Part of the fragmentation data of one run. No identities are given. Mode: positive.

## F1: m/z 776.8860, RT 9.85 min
81.032=52
99.080=46
117.089=100
175.132=68
215.144=66
233.171=40
244.167=37
371.239=35
389.249=53
409.268=43
438.290=86
447.292=48
467.308=66
496.334=52
496.836=47
505.336=68
554.374=55
563.370=64
583.901=41
621.417=34
679.450=36
737.499=56

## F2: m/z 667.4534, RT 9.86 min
81.033=10
87.043=14
117.091=10
215.128=13
257.858=8
273.190=11
295.700=7
305.197=8
325.203=15
365.126=22
383.409=7
409.264=7
554.387=11
648.109=42
648.202=9
648.440=22
648.793=9
649.108=12
663.450=9
664.460=11
665.451=11
667.453=100

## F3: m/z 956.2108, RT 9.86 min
87.043=80
175.131=36
203.129=22
233.170=24
389.256=29
447.290=38
505.337=45
563.375=55
621.423=89
622.419=23
679.461=100
680.467=23
737.506=68
795.547=80
853.590=35
854.596=28
911.630=38
936.645=24
937.135=36
937.642=26
954.686=24
956.207=31

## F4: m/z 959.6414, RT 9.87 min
87.044=12
99.080=5
117.092=4
233.173=5
447.297=5
505.335=6
563.379=8
621.415=8
679.457=10
737.505=7
795.540=10
853.582=8
854.591=5
911.623=4
936.639=7
937.141=5
937.649=6
950.178=6
955.704=8
957.167=32
957.662=32
959.641=100

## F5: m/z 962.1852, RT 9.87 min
87.044=2
99.081=2
117.091=2
447.290=1
505.330=2
563.377=3
621.417=2
679.461=2
737.498=2
795.548=2
853.585=2
911.631=1
936.637=2
937.135=1
937.635=1
957.658=2
958.186=8
958.687=9
959.188=5
959.639=23
960.142=26
960.664=100

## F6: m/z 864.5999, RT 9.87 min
87.041=4
99.079=3
117.092=4
349.258=3
365.126=5
515.210=3
518.182=4
737.504=4
762.534=3
817.584=3
824.484=3
844.073=4
860.230=4
860.574=12
860.916=15
861.247=16
861.592=11
862.107=16
862.254=3
862.610=12
862.754=4
864.598=100

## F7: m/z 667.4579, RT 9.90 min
87.045=6
117.091=10
186.126=7
215.148=9
233.175=5
247.833=4
273.194=3
291.217=3
325.206=4
351.227=3
365.138=4
409.267=3
438.298=3
545.373=3
561.357=3
621.409=3
648.113=7
648.447=5
665.127=4
665.480=4
665.808=3
667.454=100

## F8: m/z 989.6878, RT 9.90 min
117.091=3
175.131=2
313.196=3
337.100=4
389.262=2
534.904=2
621.390=2
621.430=4
679.452=3
911.618=5
959.636=4
960.652=3
961.174=3
961.682=2
985.719=3
986.209=3
986.717=6
987.102=2
987.209=11
987.702=13
988.139=5
989.685=100

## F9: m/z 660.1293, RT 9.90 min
81.033=22
87.043=12
115.074=22
175.132=24
176.137=12
185.113=20
215.145=23
244.169=17
267.176=14
329.192=10
379.235=10
389.257=22
447.303=17
486.348=10
621.422=12
622.436=10
657.100=17
657.447=79
657.776=100
657.871=10
658.106=27
658.449=21

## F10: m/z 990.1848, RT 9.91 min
99.081=5
117.090=3
337.101=4
445.278=3
505.328=3
563.374=3
621.416=5
679.452=4
680.464=3
737.502=4
853.597=4
959.897=3
961.160=10
961.659=3
986.205=6
986.699=5
987.206=21
987.712=19
988.132=3
988.218=12
988.680=37
990.188=100

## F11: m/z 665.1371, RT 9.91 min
81.031=50
115.078=43
117.091=83
157.119=37
175.134=91
186.123=55
233.174=67
247.826=56
248.166=35
267.175=38
305.871=54
306.212=38
365.133=47
389.250=60
447.288=71
505.333=41
563.373=100
619.404=37
621.417=49
661.958=39
663.447=69
663.478=65

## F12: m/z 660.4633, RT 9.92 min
81.033=13
87.046=10
99.081=18
115.075=20
117.090=43
175.134=28
214.138=15
247.164=12
247.830=25
248.164=12
344.899=14
409.268=11
468.313=12
503.321=12
505.341=15
563.377=13
619.399=12
657.440=100
657.776=83
658.109=43
658.439=33
660.461=11

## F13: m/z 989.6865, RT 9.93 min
99.081=2
117.088=2
329.200=2
372.246=2
389.258=2
429.276=2
447.298=2
563.386=4
621.430=2
679.453=4
738.512=2
795.535=2
853.585=3
960.149=2
960.665=2
961.171=3
986.213=3
986.691=3
987.206=18
987.710=14
987.868=2
989.688=100

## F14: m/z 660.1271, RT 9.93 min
81.031=18
99.081=19
117.091=50
157.125=24
175.133=35
247.834=17
266.841=17
305.869=18
371.239=17
380.252=28
389.250=31
438.286=18
445.280=18
466.295=17
467.309=17
505.328=22
563.381=34
657.104=19
657.439=70
657.775=100
658.108=56
658.441=43

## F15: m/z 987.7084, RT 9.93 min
87.045=23
99.080=23
117.087=18
175.131=19
233.174=15
244.171=13
389.253=17
563.373=27
621.422=12
679.468=14
737.503=27
795.513=25
795.554=16
796.546=17
853.592=23
854.575=13
913.643=16
915.677=12
985.220=19
985.717=15
986.194=38
987.709=100

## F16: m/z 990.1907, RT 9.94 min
117.093=2
233.179=2
371.242=2
389.251=3
505.336=1
563.382=2
564.397=1
679.455=2
737.511=2
795.546=2
853.591=2
911.629=1
960.660=1
961.180=1
986.194=4
986.704=5
987.207=20
987.717=19
988.063=1
988.212=13
988.679=24
990.192=100

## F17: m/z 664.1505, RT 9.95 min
81.031=40
99.079=48
117.091=100
175.136=52
186.123=76
215.143=87
233.177=44
244.166=43
247.832=64
248.166=57
267.176=74
273.186=66
286.858=44
305.870=54
325.221=73
389.254=85
447.294=64
496.333=70
505.337=62
563.375=66
621.419=48
622.433=40

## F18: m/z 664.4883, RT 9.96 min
81.031=55
87.045=34
99.081=68
101.097=43
117.091=82
157.122=45
175.132=52
186.125=39
215.146=34
233.177=36
244.166=42
247.830=57
267.179=100
273.187=53
305.872=53
389.250=57
438.288=41
447.296=62
496.329=48
505.336=52
563.376=61
621.414=66

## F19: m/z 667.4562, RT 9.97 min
81.031=2
99.080=2
101.096=2
117.091=3
157.123=2
175.132=2
186.124=3
215.146=3
244.165=2
247.830=3
267.178=3
273.189=2
302.208=2
305.872=3
325.219=2
331.218=2
389.250=3
447.294=3
467.309=2
621.417=3
665.802=4
667.456=100

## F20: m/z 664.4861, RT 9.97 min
81.032=43
99.080=54
101.097=51
117.090=82
157.119=47
186.124=91
215.149=68
244.168=49
247.832=70
267.177=42
305.868=43
371.242=67
389.254=84
409.273=67
409.771=57
438.290=82
447.295=100
467.308=61
496.328=52
505.335=54
563.375=85
621.423=93

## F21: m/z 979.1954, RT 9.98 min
87.046=12
99.080=14
101.094=14
115.077=12
117.093=14
175.131=24
186.121=11
233.176=20
244.165=19
360.242=12
447.296=12
563.380=14
621.408=14
677.440=12
737.511=23
795.539=12
853.580=12
974.659=56
975.166=100
975.666=48
976.172=15
976.656=21

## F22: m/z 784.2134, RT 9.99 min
99.079=3
117.091=5
175.134=3
305.873=3
313.205=4
325.221=3
438.289=4
447.291=4
467.315=4
467.810=3
496.331=6
505.339=3
525.353=3
554.376=3
563.379=3
621.419=4
679.464=4
737.503=5
781.890=15
782.228=19
782.557=17
784.211=100

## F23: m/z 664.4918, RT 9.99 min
81.032=66
99.081=51
117.091=100
175.134=83
186.123=61
215.146=72
233.175=75
247.831=75
267.178=75
273.188=51
305.872=72
325.221=57
380.246=81
389.252=73
409.268=84
438.290=77
438.792=53
467.310=55
505.334=74
525.357=59
563.375=59
621.420=80

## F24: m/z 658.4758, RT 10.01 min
87.044=32
99.079=44
117.090=67
157.104=27
175.133=37
186.123=47
233.175=31
244.165=51
247.830=100
267.175=71
306.208=36
380.251=28
389.254=37
409.271=71
438.292=46
438.791=27
447.293=54
467.311=33
496.339=27
505.339=48
525.354=35
621.414=38

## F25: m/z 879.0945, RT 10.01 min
99.082=7
115.075=4
157.121=14
207.144=4
215.174=4
298.999=4
337.107=4
547.383=4
560.511=4
568.075=4
816.152=4
855.598=4
856.098=9
856.616=7
874.594=7
875.235=5
875.587=5
876.122=23
876.623=21
877.120=8
877.286=5
879.097=100

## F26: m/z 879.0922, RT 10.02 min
81.031=7
99.079=9
203.126=5
217.103=4
311.183=5
337.106=8
365.130=4
480.317=4
598.272=3
667.455=6
667.787=6
791.544=4
855.589=11
856.095=8
856.616=5
874.602=4
875.104=6
875.608=6
876.116=30
876.610=34
877.118=15
879.096=100

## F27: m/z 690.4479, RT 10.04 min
117.088=10
190.901=11
255.156=10
279.182=6
343.251=6
467.310=7
643.438=11
646.450=9
667.110=10
667.459=100
667.524=6
667.789=77
668.119=56
668.454=18
668.787=28
672.543=6
686.794=36
687.132=31
687.455=16
687.502=9
687.795=13
688.143=9

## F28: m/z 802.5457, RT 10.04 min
87.044=12
116.083=9
175.135=17
248.167=8
276.831=8
317.881=8
359.199=8
641.439=10
676.430=13
757.994=8
783.540=24
784.236=8
784.661=9
784.887=8
797.655=8
799.897=9
800.032=9
800.418=8
800.562=36
800.628=9
800.877=38
802.546=100

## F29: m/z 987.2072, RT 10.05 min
87.044=10
117.091=8
175.133=6
389.255=5
447.294=8
505.334=10
563.382=11
621.423=13
679.463=17
680.461=5
737.504=16
795.544=15
796.548=6
853.590=13
854.597=6
911.630=10
966.652=7
969.666=5
984.207=6
984.722=6
985.227=9
987.210=100

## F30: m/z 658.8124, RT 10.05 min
81.030=53
99.079=87
115.077=41
117.091=65
175.134=52
186.125=78
233.174=57
247.830=91
267.178=73
273.185=58
305.874=50
351.230=49
380.246=56
409.272=69
438.286=67
447.293=100
467.311=66
467.810=51
496.329=52
496.833=51
505.334=62
525.355=42

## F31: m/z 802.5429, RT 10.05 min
87.044=30
157.122=14
203.125=12
331.232=11
337.105=13
349.263=11
365.135=14
371.241=17
563.374=11
667.456=12
782.851=12
783.534=33
783.873=28
784.204=35
784.541=20
798.903=19
799.524=14
799.560=20
800.024=13
800.552=27
800.890=49
802.533=100

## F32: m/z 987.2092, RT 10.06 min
87.045=7
117.094=5
175.132=10
203.130=6
389.259=6
447.292=8
505.331=6
563.374=8
621.422=11
679.462=10
680.462=7
737.499=14
738.509=5
795.545=10
796.549=6
853.588=14
911.620=7
969.667=5
984.200=6
984.721=5
985.229=10
987.211=100

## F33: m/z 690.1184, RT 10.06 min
228.177=6
244.178=6
400.285=7
621.420=8
634.701=6
660.368=6
661.463=6
667.288=6
667.455=89
667.675=7
667.790=100
668.124=70
668.405=7
668.456=51
668.767=10
686.450=30
686.797=34
687.144=29
687.446=25
687.820=24
688.105=7
688.408=7

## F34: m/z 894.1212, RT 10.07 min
87.045=12
115.077=9
215.146=10
227.128=8
233.171=9
273.209=13
667.459=15
667.789=11
668.131=11
698.069=9
728.472=10
783.871=10
784.216=11
815.546=13
841.919=8
842.931=9
850.051=8
891.145=13
891.643=38
892.140=9
892.604=10
894.115=100

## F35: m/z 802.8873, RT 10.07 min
81.033=9
87.042=18
233.174=13
244.162=10
371.244=8
667.785=9
668.129=10
675.474=8
758.999=9
769.313=8
783.547=33
783.890=24
784.128=9
784.216=21
784.872=7
799.592=9
799.668=9
800.484=9
800.554=43
800.883=51
801.230=29
802.877=100

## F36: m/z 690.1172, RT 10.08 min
81.030=7
101.097=8
337.103=12
365.145=6
643.436=7
667.126=7
667.456=100
667.787=90
668.071=6
668.125=94
668.399=6
668.460=36
668.788=9
686.140=11
686.455=42
686.800=71
687.133=55
687.466=31
687.558=5
687.799=8
688.150=7
688.488=7

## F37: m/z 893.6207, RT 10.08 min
87.045=10
157.102=8
157.121=11
200.120=11
273.189=9
326.218=7
337.105=13
384.737=6
424.138=6
532.897=6
621.420=6
758.033=6
783.538=8
783.848=8
784.542=8
841.921=9
863.010=6
890.511=8
891.148=19
891.602=9
891.644=19
893.619=100

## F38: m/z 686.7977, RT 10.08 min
99.081=8
101.106=7
117.093=15
157.119=9
247.150=7
305.874=7
337.102=9
344.904=12
389.270=8
438.782=9
667.456=100
667.793=85
668.121=47
668.450=26
668.775=7
679.805=13
683.425=9
684.479=25
684.798=13
684.866=9
686.807=90

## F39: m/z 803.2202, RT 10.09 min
87.045=41
99.080=12
117.091=9
157.120=9
185.133=10
200.122=13
233.175=17
244.173=17
273.186=11
667.794=11
783.537=22
783.866=29
784.204=26
799.576=9
800.024=13
800.548=28
800.881=48
801.226=61
801.543=18
801.594=13
801.635=10
803.217=100

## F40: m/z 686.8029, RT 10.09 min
81.033=12
117.093=8
137.105=10
215.144=9
267.179=10
337.101=11
341.196=7
467.308=9
629.772=7
641.035=7
667.456=70
667.792=62
668.024=7
668.122=44
668.473=11
678.489=6
683.426=8
684.455=11
684.794=8
684.843=7
685.154=11
686.807=100

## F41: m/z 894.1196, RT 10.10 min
81.033=9
87.045=7
101.098=5
204.159=5
285.854=4
389.255=6
531.844=5
707.456=6
742.014=5
816.885=5
822.551=5
837.607=5
841.519=5
841.582=6
867.765=6
882.245=5
891.147=13
891.183=12
891.644=17
892.129=7
892.615=6
894.119=100

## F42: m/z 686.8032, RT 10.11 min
85.096=5
117.090=17
157.122=7
305.866=7
337.106=11
438.283=8
445.274=6
446.281=6
563.368=8
667.091=7
667.460=35
667.787=48
668.117=26
668.458=6
683.440=7
683.941=7
684.472=9
684.817=17
684.970=7
685.053=6
685.140=15
686.802=100

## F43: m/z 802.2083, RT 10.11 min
87.044=25
99.084=8
175.128=7
200.123=18
214.162=6
247.157=7
337.102=19
443.790=8
475.286=13
668.466=8
679.464=8
783.538=13
783.883=12
784.202=10
798.892=7
799.234=9
799.580=7
799.619=6
800.020=10
800.558=28
800.619=7
802.208=100

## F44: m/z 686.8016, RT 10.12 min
99.077=5
115.073=4
175.133=6
215.147=6
302.209=6
302.706=4
313.205=5
365.130=4
366.139=4
383.253=5
397.395=4
409.266=8
437.283=6
619.401=4
667.454=28
667.786=26
668.126=11
668.458=12
683.468=5
684.489=5
684.833=9
686.803=100

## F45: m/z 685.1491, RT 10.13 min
99.081=47
115.074=32
117.091=100
186.121=38
197.114=31
215.148=44
273.192=77
337.100=37
337.122=42
366.141=57
438.289=34
438.788=32
447.291=66
496.856=32
525.348=46
621.417=38
667.454=72
667.789=91
677.447=33
679.466=49
683.440=37
685.151=43

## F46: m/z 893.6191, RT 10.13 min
87.046=9
157.881=5
322.249=5
337.113=6
380.259=5
429.280=4
509.327=5
538.048=4
646.946=6
744.911=5
782.852=5
783.545=7
783.799=5
784.201=6
841.927=6
842.250=5
890.283=5
890.569=7
891.014=5
891.139=27
891.638=21
893.624=100

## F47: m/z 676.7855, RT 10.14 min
81.029=2
87.044=3
117.093=3
157.103=3
175.133=5
247.830=2
269.151=2
295.855=4
312.317=2
316.183=2
337.105=54
338.111=9
365.037=2
365.137=100
366.139=10
367.144=2
379.744=2
447.295=3
515.318=2
574.266=2
673.123=3
676.786=14

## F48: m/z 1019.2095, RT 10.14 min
87.046=6
115.077=6
338.115=6
389.259=5
621.422=5
891.362=4
931.125=5
988.634=5
989.686=18
990.180=13
990.657=5
990.711=6
991.201=7
1015.229=12
1015.714=12
1015.771=5
1016.078=4
1016.211=14
1016.361=4
1016.737=28
1017.701=95
1019.210=100

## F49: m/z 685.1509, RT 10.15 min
99.081=49
101.097=32
117.088=83
175.134=72
186.127=45
215.142=47
247.836=33
273.189=31
286.857=27
302.212=29
325.223=40
331.222=30
343.897=35
344.900=30
447.314=29
621.407=30
667.439=27
667.784=32
679.469=54
682.799=28
683.444=43
685.141=100

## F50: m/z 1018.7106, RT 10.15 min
87.044=6
445.279=3
505.346=4
545.401=3
621.417=4
737.502=5
783.543=3
793.529=3
795.546=3
853.585=4
854.594=4
911.632=5
988.644=4
989.670=5
990.188=5
1014.651=3
1014.770=3
1015.208=8
1015.722=8
1016.227=14
1016.745=17
1018.707=100

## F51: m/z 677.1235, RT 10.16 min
115.076=3
233.178=2
247.155=2
337.105=45
338.114=8
351.754=2
365.137=100
366.138=16
387.224=2
438.298=4
467.310=2
505.341=2
525.344=2
631.403=2
632.407=2
663.457=3
673.459=2
673.963=2
674.125=3
675.139=2
675.448=4
677.118=14

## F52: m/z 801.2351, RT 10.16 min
87.045=69
175.133=22
200.127=45
244.174=28
321.219=19
337.107=43
338.103=24
389.250=39
525.349=31
661.465=23
749.331=20
759.529=21
782.419=27
783.835=20
783.890=21
795.529=32
797.901=21
798.541=23
799.555=40
799.605=23
799.644=32
801.228=100

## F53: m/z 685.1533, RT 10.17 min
87.045=50
101.096=50
117.091=100
175.133=56
186.126=59
215.147=79
233.175=48
244.165=78
305.869=56
306.208=65
325.220=67
366.140=42
409.264=46
438.294=51
447.292=79
496.353=52
621.421=50
667.461=45
679.460=70
679.812=61
683.449=43
685.145=93

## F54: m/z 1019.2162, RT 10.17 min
101.095=3
337.104=5
365.142=3
445.281=4
563.371=4
679.466=3
737.517=3
795.553=3
853.598=5
989.704=5
990.188=5
990.704=5
1015.215=5
1015.365=3
1015.709=6
1016.165=3
1016.233=13
1016.735=17
1017.234=16
1017.537=6
1017.702=55
1019.214=100

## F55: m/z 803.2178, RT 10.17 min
81.031=8
87.047=14
117.092=7
158.965=5
203.130=6
247.846=6
325.208=7
429.282=5
554.374=5
686.799=8
750.512=6
783.552=12
783.885=13
795.559=8
799.577=8
799.922=6
800.556=38
800.797=6
800.895=14
801.227=37
801.561=16
803.222=100

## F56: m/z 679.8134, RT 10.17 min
115.077=3
117.093=4
175.133=3
186.128=4
233.179=3
243.102=3
247.831=2
285.854=2
325.219=2
337.057=3
337.106=53
338.105=10
365.138=100
366.140=25
367.136=2
387.246=3
676.456=3
676.794=17
677.125=17
677.413=17
677.457=14
677.791=7

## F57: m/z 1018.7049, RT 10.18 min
87.046=3
117.093=4
291.216=3
389.259=3
448.295=2
505.333=4
679.474=5
737.499=3
795.556=4
853.585=4
854.577=2
912.622=4
989.685=4
990.208=5
990.706=3
994.668=4
995.182=4
1015.191=7
1015.704=7
1016.229=12
1016.731=16
1018.707=100

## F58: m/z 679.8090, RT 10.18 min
87.046=3
117.093=5
175.134=4
233.175=5
244.169=3
247.832=5
337.105=63
338.106=12
365.135=100
366.141=24
389.247=3
467.306=4
505.334=3
563.371=3
622.421=3
663.452=4
676.429=3
676.783=24
677.122=23
677.408=18
677.460=14
677.790=8

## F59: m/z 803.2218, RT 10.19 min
87.044=13
101.062=6
157.121=5
206.137=5
229.145=7
383.259=8
447.285=6
487.329=6
767.872=6
772.546=5
783.866=14
784.208=12
786.851=5
796.559=6
799.026=5
799.560=7
799.919=8
800.559=27
800.898=27
801.225=36
801.560=34
803.216=100

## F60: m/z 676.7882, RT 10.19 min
99.080=3
115.074=2
117.090=6
175.130=2
186.124=2
226.953=2
267.180=2
325.221=2
337.104=46
338.109=4
365.136=100
366.139=11
408.264=2
409.266=3
409.773=2
438.287=4
505.327=3
525.349=3
621.413=2
673.460=3
675.140=3
676.792=17

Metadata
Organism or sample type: Homo sapiens
Instrument: maXis
Study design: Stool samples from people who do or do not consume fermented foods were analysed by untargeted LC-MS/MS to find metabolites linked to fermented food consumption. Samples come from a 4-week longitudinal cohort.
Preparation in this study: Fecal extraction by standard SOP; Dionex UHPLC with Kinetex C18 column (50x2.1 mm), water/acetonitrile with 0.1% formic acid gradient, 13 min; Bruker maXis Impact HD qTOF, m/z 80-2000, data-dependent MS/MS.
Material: feces
Dataset: Danone fermentation study
Keywords: fecal, fermentation, fermented foods
MassIVE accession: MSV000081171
